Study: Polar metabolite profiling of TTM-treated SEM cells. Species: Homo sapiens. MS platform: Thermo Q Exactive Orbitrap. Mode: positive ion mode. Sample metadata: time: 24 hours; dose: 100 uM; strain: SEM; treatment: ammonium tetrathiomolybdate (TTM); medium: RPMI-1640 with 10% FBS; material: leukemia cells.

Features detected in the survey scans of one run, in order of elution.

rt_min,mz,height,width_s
0.12,126.128,2.4e5,12
0.30,98.072,3.6e5,8
0.44,139.988,1.4e5,70
0.54,193.003,3.3e5,71
0.68,367.095,1.3e5,55
0.70,207.018,4.7e5,71
0.74,209.014,1.8e5,71
0.76,194.998,1.5e5,69
0.84,154.991,1.3e5,7
0.84,156.991,1.3e5,65
0.88,98.072,3.4e5,6
1.04,98.072,6.4e5,4
1.04,85.076,3.7e5,6
1.04,101.071,2.1e5,79
1.04,122.072,1.9e5,17
1.04,125.091,1.7e5,5
1.04,103.087,1.3e5,8
1.04,137.083,8.5e4,6
1.06,214.984,1.5e5,64
1.08,199.181,4.2e5,62
1.32,84.507,6.3e5,3
1.32,884.547,5.2e5,8
1.32,385.274,4.8e5,14
1.32,575.505,2.6e5,7
1.34,882.608,7.7e5,14
1.34,885.550,5.0e5,12
1.34,339.290,4.4e5,9
1.34,885.370,4.3e5,15
1.34,625.520,4.2e5,20
1.34,577.521,3.5e5,17
1.34,775.548,3.4e5,9
1.34,601.521,3.1e5,7
1.34,865.581,3.1e5,22
1.34,928.593,2.8e5,8
1.34,959.398,2.4e5,9
1.34,842.590,2.3e5,12
1.34,876.562,2.0e5,7
1.34,533.352,1.9e5,7
1.36,605.552,8.6e5,14
1.36,777.560,8.5e5,29
1.36,695.360,8.5e5,13
1.36,732.342,7.9e5,12
1.36,854.572,7.4e5,17
1.36,680.481,6.5e5,13
1.36,702.215,6.0e5,12
1.36,816.579,5.2e5,13
1.36,703.217,4.8e5,12
1.36,684.204,4.7e5,13
1.36,518.495,4.5e5,6
1.36,930.427,4.5e5,9
1.36,684.557,4.3e5,16
1.36,765.528,3.8e5,15
1.36,566.552,3.7e5,29
1.36,850.252,3.6e5,8
1.36,777.235,3.6e5,12
1.36,866.590,3.5e5,9
1.36,930.608,3.4e5,15
1.36,626.523,3.4e5,7
1.36,708.514,3.2e5,13
1.36,878.575,3.1e5,10
1.36,863.565,3.0e5,7
1.36,810.530,2.8e5,13
1.36,700.528,2.7e5,8
1.36,92.508,2.6e5,10
1.36,932.623,2.5e5,6
1.36,445.384,2.3e5,8
1.38,663.456,6.3e5,13
1.38,819.611,5.9e5,17
1.38,628.196,5.4e5,12
1.38,740.524,5.3e5,21
1.38,682.365,5.1e5,10
1.38,889.581,5.1e5,12
1.38,861.621,5.0e5,18
1.38,831.575,4.9e5,15
1.38,723.517,4.7e5,21
1.38,859.603,4.6e5,10
1.38,758.224,4.6e5,12
1.38,776.234,4.4e5,12
1.38,918.374,4.3e5,13
1.38,765.564,4.1e5,20
1.38,822.601,4.0e5,16
1.38,676.304,3.9e5,16
1.38,482.406,3.5e5,32
1.38,817.653,3.5e5,40
1.38,658.294,3.1e5,7
1.38,223.064,2.3e5,7
1.38,88.289,1.8e5,5
1.40,821.626,8.3e5,23
1.40,654.334,7.9e5,13
1.40,749.531,6.5e5,22
1.40,646.615,6.1e5,13
1.40,87.176,5.8e5,16
1.40,743.580,4.2e5,20
1.40,864.641,3.9e5,31
1.40,449.338,3.7e5,7
1.40,685.205,3.6e5,10
1.40,691.315,3.3e5,12
1.40,90.178,3.3e5,15
1.40,89.954,3.1e5,15
1.40,82.954,3.0e5,24
